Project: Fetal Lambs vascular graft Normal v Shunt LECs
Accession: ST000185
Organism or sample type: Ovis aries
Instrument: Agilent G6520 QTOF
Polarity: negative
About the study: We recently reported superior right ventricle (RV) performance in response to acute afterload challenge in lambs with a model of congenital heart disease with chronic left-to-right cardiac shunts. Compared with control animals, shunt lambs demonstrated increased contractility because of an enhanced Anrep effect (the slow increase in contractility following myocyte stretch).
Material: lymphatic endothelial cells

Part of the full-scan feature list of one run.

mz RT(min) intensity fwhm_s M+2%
994.104 16.21 1.0e3 10 -
393.067 16.21 9.3e2 11 -
625.029 16.23 1.9e3 7 -
683.035 16.23 1.4e3 9 -
1072.179 16.23 1.2e3 12 -
511.021 16.24 1.8e3 11 -
194.878 16.24 1.8e3 37 -
212.962 16.24 1.6e3 9 -
1045.180 16.24 1.1e3 13 -
290.955 16.26 1.5e3 11 -
491.020 16.26 1.4e3 6 -
512.986 16.26 9.0e2 14 -
290.960 16.28 1.3e3 12 -
454.989 16.28 1.2e3 8 -
438.854 16.28 1.1e3 27 -
243.968 16.28 9.2e2 63 -
783.134 16.29 1.8e3 18 -
713.046 16.29 1.3e3 10 -
256.236 16.29 1.2e3 43 -
328.969 16.29 1.2e3 14 -
408.859 16.29 9.6e2 17 -
483.024 16.31 2.1e3 9 -
223.023 16.31 1.5e3 8 -
1068.144 16.31 1.2e3 13 -
715.123 16.31 1.1e3 10 -
527.056 16.31 9.3e2 9 -
1096.168 16.33 2.2e3 12 -
801.062 16.33 2.1e3 10 -
281.001 16.33 1.6e3 17 -
743.058 16.33 1.1e3 10 -
251.003 16.33 9.2e2 13 -
904.095 16.34 1.7e3 17 -
531.084 16.34 1.6e3 10 -
467.044 16.34 1.4e3 12 -
311.000 16.34 1.4e3 10 -
696.108 16.34 1.3e3 9 -
199.169 16.34 1.2e3 43 -
526.070 16.34 1.2e3 14 -
720.100 16.34 8.8e2 20 -
547.051 16.36 1.7e3 14 -
556.076 16.36 1.4e3 10 -
524.070 16.36 1.2e3 10 -
587.033 16.36 1.1e3 14 -
384.984 16.36 1.1e3 13 -
837.091 16.36 1.0e3 10 -
311.168 16.36 9.4e2 40 -
639.006 16.38 2.0e3 11 -
680.109 16.38 1.7e3 16 -
557.055 16.38 1.5e3 11 -
236.995 16.38 1.0e3 11 -
371.022 16.38 1.0e3 7 -
336.999 16.39 2.3e3 13 -
573.022 16.39 1.8e3 7 -
446.965 16.39 1.7e3 11 -
300.987 16.39 1.4e3 31 -
577.060 16.39 1.4e3 13 -
412.837 16.39 9.6e2 17 -
745.134 16.39 9.6e2 11 -
497.052 16.41 1.9e3 9 -
416.955 16.41 1.4e3 12 -
271.022 16.41 1.3e3 13 -
603.028 16.41 1.1e3 7 -
161.002 16.41 1.0e3 10 -
256.897 16.41 1.0e3 14 -
374.992 16.41 9.7e2 14 -
304.986 16.41 9.3e2 12 -
891.088 16.41 9.3e2 8 -
957.968 16.43 2.4e3 149 -
699.021 16.43 2.1e3 6 -
194.925 16.43 1.9e3 10 -
1031.980 16.43 1.5e3 318 -
605.998 16.43 1.4e3 9 -
422.844 16.43 1.1e3 20 -
253.014 16.43 1.0e3 7 -
176.928 16.43 9.4e2 13 -
278.944 16.43 9.1e2 47 -
216.911 16.44 1.6e3 6 -
194.880 16.44 1.2e3 15 -
227.201 16.44 1.1e3 61 -
593.024 16.44 9.2e2 13 -
325.186 16.44 9.0e2 25 -
174.942 16.46 2.3e3 14 -
371.015 16.46 9.8e2 6 -
161.006 16.48 2.3e3 6 -
252.908 16.48 2.1e3 10 -
288.952 16.48 1.5e3 6 -
558.063 16.49 1.6e3 57 -
236.992 16.49 1.1e3 5 -
265.143 16.49 1.1e3 7 -
445.018 16.49 1.0e3 5 -
466.003 16.51 1.7e3 12 -
410.844 16.51 1.1e3 33 -
658.076 16.53 2.0e3 11 -
628.063 16.54 1.8e3 14 -
116.959 16.56 1.4e3 12 -
612.102 16.56 1.2e3 13 -
540.054 16.56 1.1e3 24 -
518.067 16.59 2.1e3 15 -
349.062 16.59 1.2e3 15 -
731.072 16.64 2.1e3 10 22
576.074 16.64 1.9e3 17 -
150.981 16.64 1.5e3 12 -
535.055 16.64 9.5e2 11 -
176.983 16.64 8.9e2 14 -
390.018 16.66 2.2e3 17 -
1084.139 16.66 1.8e3 11 -
282.252 16.66 1.4e3 73 -
134.873 16.66 1.3e3 14 -
352.063 16.66 8.9e2 12 -
513.084 16.68 1.1e3 10 -
406.016 16.69 1.4e3 18 -
433.291 16.69 1.2e3 13 -
422.839 16.69 1.2e3 13 -
605.997 16.71 2.0e3 11 -
171.137 16.71 1.5e3 109 -
408.014 16.71 1.2e3 16 -
187.001 16.73 2.3e3 21 -
450.030 16.73 1.8e3 16 -
956.974 16.74 1.6e3 127 -
502.008 16.74 1.4e3 17 -
115.076 16.76 1.3e3 39 -
254.899 16.83 1.6e3 24 -
258.919 16.83 1.1e3 14 -
178.974 16.83 9.6e2 9 -
176.044 16.83 9.3e2 26 -
161.004 16.83 9.1e2 35 -
244.965 16.84 2.1e3 115 -
396.216 16.84 1.1e3 50 -
882.999 16.84 9.5e2 22 -
179.013 16.86 2.4e3 19 -
188.937 16.86 9.6e2 15 -
227.200 16.88 9.8e2 11 -
176.977 16.94 1.0e3 12 -
232.926 16.94 9.9e2 16 -
118.951 16.96 1.5e3 24 -
422.844 16.96 1.1e3 6 -
444.030 16.98 1.1e3 14 -
196.876 16.98 1.1e3 42 -
179.010 16.99 2.2e3 6 -
256.898 16.99 1.7e3 42 -
194.938 16.99 1.3e3 16 -
408.858 16.99 1.2e3 44 -
434.863 16.99 9.3e2 22 -
78.959 17.01 1.7e3 14 -
194.887 17.01 1.4e3 8 -
436.862 17.01 1.3e3 19 -
236.994 17.01 1.1e3 25 -
265.038 17.03 9.6e2 12 -
236.904 17.03 9.0e2 8 -
216.924 17.04 1.8e3 16 -
265.148 17.04 1.3e3 28 -
438.853 17.04 1.1e3 59 -
312.890 17.06 1.6e3 12 -
412.833 17.06 9.4e2 11 -
254.903 17.08 1.8e3 21 -
278.940 17.09 9.1e2 13 -
201.111 17.11 8.9e2 12 -
276.948 17.16 1.0e3 14 -
278.937 17.16 9.0e2 13 -
276.943 17.18 1.2e3 18 -
236.993 17.18 1.2e3 8 -
179.013 17.19 2.3e3 13 -
122.967 17.19 1.9e3 43 -
171.005 17.19 1.8e3 9 -
141.016 17.19 1.5e3 63 -
194.887 17.21 1.1e3 6 -
412.828 17.21 9.9e2 12 -
134.966 17.21 9.3e2 47 -
436.857 17.23 1.1e3 70 -
176.973 17.24 1.2e3 15 -
410.850 17.26 1.3e3 35 -
199.169 17.26 1.1e3 139 -
152.044 17.31 1.2e3 20 -
280.236 17.31 1.1e3 65 -
90.019 17.33 1.1e3 19 -
161.009 17.33 9.6e2 24 -
199.044 17.34 1.6e3 19 -
207.062 17.36 2.1e3 8 -
279.031 17.36 1.7e3 12 -
188.937 17.36 9.8e2 14 -
227.201 17.36 8.9e2 36 -
196.036 17.38 2.1e3 21 -
172.010 17.38 1.2e3 8 -
89.042 17.38 1.0e3 20 -
276.948 17.39 8.8e2 11 -
417.095 17.41 1.7e3 11 -
176.977 17.41 9.6e2 13 -
424.838 17.43 1.2e3 141 -
176.042 17.43 9.6e2 13 -
431.115 17.43 9.0e2 16 -
176.982 17.43 8.7e2 7 -
300.016 17.46 1.8e3 18 -
191.016 17.46 1.6e3 25 -
377.994 17.48 1.7e3 18 -
582.068 17.48 1.7e3 11 -
417.099 17.48 1.5e3 11 -
192.882 17.49 1.3e3 102 -
422.004 17.49 9.5e2 5 -
466.028 17.51 1.4e3 7 -
482.005 17.53 2.1e3 17 -
